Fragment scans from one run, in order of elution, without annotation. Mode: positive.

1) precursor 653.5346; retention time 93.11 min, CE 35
{"masses": [635.655, 634.968, 599.698, 439.361, 593.482, 401.336, 307.077, 389.378, 403.378, 387.298, 405.091], "heights": [100, 18, 5, 5, 4, 3, 3, 3, 3, 3, 3]}

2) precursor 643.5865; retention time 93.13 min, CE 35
{"masses": [625.836, 626.998, 595.340, 514.305, 331.282, 509.424, 209.055, 581.158, 584.567, 543.342, 468.795, 451.682, 603.087, 523.273], "heights": [100, 88, 29, 20, 19, 17, 16, 15, 14, 14, 14, 14, 13, 12]}

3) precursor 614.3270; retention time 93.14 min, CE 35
{"masses": [595.477, 596.395, 567.495, 568.565, 597.416, 577.809, 553.469, 509.359, 424.840, 439.297, 283.252, 573.268, 393.403, 525.424], "heights": [100, 97, 51, 40, 31, 30, 30, 24, 18, 18, 16, 15, 14, 13]}

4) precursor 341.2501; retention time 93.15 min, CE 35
{"masses": [323.226, 247.150, 173.030, 142.965, 305.282, 299.312, 121.108, 169.093, 135.151, 186.967, 285.236, 159.114, 149.146, 201.136], "heights": [100, 7, 7, 6, 5, 5, 4, 4, 4, 4, 3, 3, 3, 2]}

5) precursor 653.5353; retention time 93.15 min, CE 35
{"masses": [635.638, 634.962, 323.370, 403.298, 593.396, 599.604, 443.450, 565.753, 607.586, 383.209, 439.334, 621.297, 609.270, 387.462], "heights": [100, 13, 5, 4, 4, 3, 3, 3, 3, 3, 3, 2, 2, 2]}

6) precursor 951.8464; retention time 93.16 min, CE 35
{"masses": [935.862, 697.683, 933.347, 918.886, 648.644, 701.085, 911.316, 431.211, 934.296, 749.622, 892.947, 862.479, 511.402, 427.227], "heights": [100, 25, 17, 10, 10, 7, 6, 6, 6, 5, 5, 5, 5, 4]}

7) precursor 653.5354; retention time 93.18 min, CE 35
{"masses": [635.689, 635.062, 403.498, 389.205, 451.447, 401.172, 265.180, 617.493, 599.843, 407.062, 443.785, 630.903, 636.572, 481.477], "heights": [100, 33, 7, 5, 4, 4, 4, 3, 3, 3, 3, 3, 3, 3]}

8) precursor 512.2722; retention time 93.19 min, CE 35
{"masses": [494.460, 493.363, 466.451, 476.484, 495.211, 482.480, 431.109, 457.001, 475.456, 463.414, 452.515, 388.450, 450.515, 252.120], "heights": [100, 52, 27, 24, 23, 21, 20, 17, 15, 14, 14, 12, 11, 10]}

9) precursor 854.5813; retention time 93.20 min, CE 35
{"masses": [837.404, 796.707, 836.377, 291.358, 808.321, 711.528, 794.755, 265.236, 282.843, 765.639, 717.944, 601.172, 754.771, 599.290], "heights": [100, 34, 24, 16, 14, 11, 9, 9, 9, 8, 8, 8, 8, 8]}

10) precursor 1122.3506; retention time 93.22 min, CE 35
{"masses": [990.269, 890.077, 877.902, 1104.942, 926.359, 665.932, 984.347, 827.670, 878.812, 678.185, 658.240, 891.044, 777.865, 880.021], "heights": [100, 67, 43, 19, 15, 15, 14, 14, 13, 12, 12, 11, 10, 9]}

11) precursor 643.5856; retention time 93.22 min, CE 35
{"masses": [626.751, 625.864, 390.376, 627.623, 609.188, 613.951, 426.803, 598.015, 310.316, 428.395, 580.145, 531.480, 607.997, 314.117], "heights": [100, 45, 17, 17, 13, 12, 11, 11, 9, 8, 8, 8, 8, 7]}

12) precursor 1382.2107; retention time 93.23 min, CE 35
{"masses": [682.026, 1364.478, 955.388, 1208.254, 1084.408, 1294.555, 1281.455, 795.974, 654.513], "heights": [100, 95, 79, 78, 71, 60, 53, 52, 23]}

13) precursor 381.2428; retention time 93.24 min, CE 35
{"masses": [363.296, 362.407, 293.180, 323.354, 371.658, 339.873, 321.174, 251.245, 265.239, 337.234, 267.192, 319.313, 239.166, 241.236], "heights": [100, 10, 6, 6, 5, 5, 5, 4, 3, 3, 3, 3, 3, 3]}

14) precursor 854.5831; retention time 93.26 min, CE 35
{"masses": [837.440, 836.059, 747.863, 793.879, 599.018, 808.477, 754.699, 485.434, 718.038, 545.584, 734.709, 649.691, 714.446, 516.848], "heights": [100, 45, 21, 19, 18, 14, 14, 13, 11, 10, 10, 9, 9, 8]}

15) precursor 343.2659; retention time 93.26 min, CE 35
{"masses": [325.299, 307.189, 109.048, 175.076, 249.256, 301.264, 111.012, 123.124, 137.103, 248.234, 174.161], "heights": [100, 11, 8, 5, 5, 5, 3, 3, 3, 3, 2]}

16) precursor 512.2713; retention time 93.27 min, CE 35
{"masses": [493.671, 494.464, 466.235, 495.316, 470.666, 454.359, 463.171, 481.306, 503.318, 467.032, 468.468, 310.191, 450.544, 423.305], "heights": [100, 52, 28, 24, 21, 20, 12, 12, 12, 11, 10, 10, 9, 8]}

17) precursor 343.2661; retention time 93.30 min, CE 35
{"masses": [325.302, 314.390, 249.162, 307.145, 315.394, 301.307, 109.078, 137.092, 296.349, 110.992, 123.020, 297.371, 327.029, 165.145], "heights": [100, 21, 9, 7, 6, 6, 5, 4, 4, 4, 4, 4, 4, 3]}

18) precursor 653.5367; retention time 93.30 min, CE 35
{"masses": [635.623, 636.647, 599.637, 439.507, 401.151, 265.294, 383.235, 403.414, 323.165, 385.321, 324.254, 637.585, 404.208, 453.785], "heights": [100, 66, 7, 6, 6, 5, 5, 4, 4, 4, 3, 3, 3, 3]}

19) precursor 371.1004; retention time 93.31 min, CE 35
{"masses": [355.100, 352.289, 353.371, 335.351, 283.139, 310.174], "heights": [100, 45, 22, 5, 3, 2]}

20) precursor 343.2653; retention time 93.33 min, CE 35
{"masses": [325.295, 314.359, 249.242, 109.086, 307.294, 301.285, 122.998, 326.372, 175.055, 137.075, 151.093, 283.144, 269.321], "heights": [100, 20, 4, 4, 4, 4, 4, 3, 3, 3, 2, 2, 2]}

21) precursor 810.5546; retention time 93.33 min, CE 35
{"masses": [793.480, 792.380, 749.266, 729.652, 291.317, 335.253, 775.629, 325.181, 763.978, 285.054, 653.562, 556.754, 485.512, 317.225], "heights": [100, 38, 26, 13, 12, 9, 9, 9, 9, 8, 8, 8, 8, 7]}

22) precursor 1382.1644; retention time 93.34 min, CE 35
{"masses": [1337.280, 1321.175, 1252.435, 550.682, 1364.065, 874.130, 1211.584, 1280.265, 1250.246, 816.543], "heights": [100, 96, 65, 60, 45, 45, 42, 42, 33, 29]}

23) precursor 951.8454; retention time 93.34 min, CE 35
{"masses": [935.820, 697.743, 933.558, 643.460, 803.708, 625.926, 669.756, 488.188, 501.435, 830.569, 932.295, 912.596, 905.621, 554.944], "heights": [100, 49, 17, 5, 5, 5, 4, 4, 4, 4, 4, 4, 3, 3]}

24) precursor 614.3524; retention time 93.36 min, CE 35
{"masses": [597.268, 227.232, 567.458, 596.325, 595.344, 568.456, 570.371, 553.475, 469.495, 359.267, 582.389, 437.479, 401.491, 483.507], "heights": [100, 83, 32, 27, 26, 22, 13, 10, 9, 9, 8, 7, 7, 6]}

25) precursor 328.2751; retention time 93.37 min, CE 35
{"masses": [310.336, 309.223, 292.304, 282.250, 250.193, 228.091, 214.206, 227.044, 129.018, 213.052, 249.274, 110.929, 143.092, 281.175], "heights": [100, 47, 7, 6, 6, 6, 5, 5, 5, 5, 5, 4, 4, 3]}

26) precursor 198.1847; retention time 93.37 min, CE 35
{"masses": [96.962, 83.063, 107.092, 81.001, 95.057, 121.105, 69.039, 99.909, 93.042, 181.181, 111.086, 128.039, 163.089, 113.986], "heights": [100, 98, 53, 52, 47, 45, 45, 44, 41, 40, 36, 34, 31, 30]}

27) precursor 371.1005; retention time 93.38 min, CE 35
{"masses": [355.205, 352.339, 353.232, 362.425, 335.273, 118.040, 339.401], "heights": [100, 38, 26, 3, 3, 2, 2]}

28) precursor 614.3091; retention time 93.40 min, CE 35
{"masses": [227.216, 597.234, 595.459, 596.518, 567.564, 459.382, 577.649, 553.566, 359.232, 568.442, 555.679, 511.521, 237.027, 549.510], "heights": [100, 88, 53, 40, 28, 11, 11, 9, 9, 9, 9, 9, 9, 8]}

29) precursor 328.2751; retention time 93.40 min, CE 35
{"masses": [310.236, 309.250, 213.066, 282.282, 250.138, 129.076, 228.121, 249.103, 143.138, 214.117, 227.063, 155.053, 299.339, 111.077], "heights": [100, 40, 6, 6, 6, 5, 5, 4, 4, 4, 4, 4, 4, 3]}

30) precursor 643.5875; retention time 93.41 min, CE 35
{"masses": [625.026, 625.710, 555.517, 626.400, 597.460, 481.223, 608.055, 599.947, 487.186, 392.351, 596.798, 541.467, 323.273, 514.666], "heights": [100, 50, 40, 36, 25, 22, 18, 16, 16, 16, 16, 15, 14, 13]}

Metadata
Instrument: LTQ-FT (Thermo Fisher Scientific)
This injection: a blank or control run
Dataset: LC-MS analysis of parsley
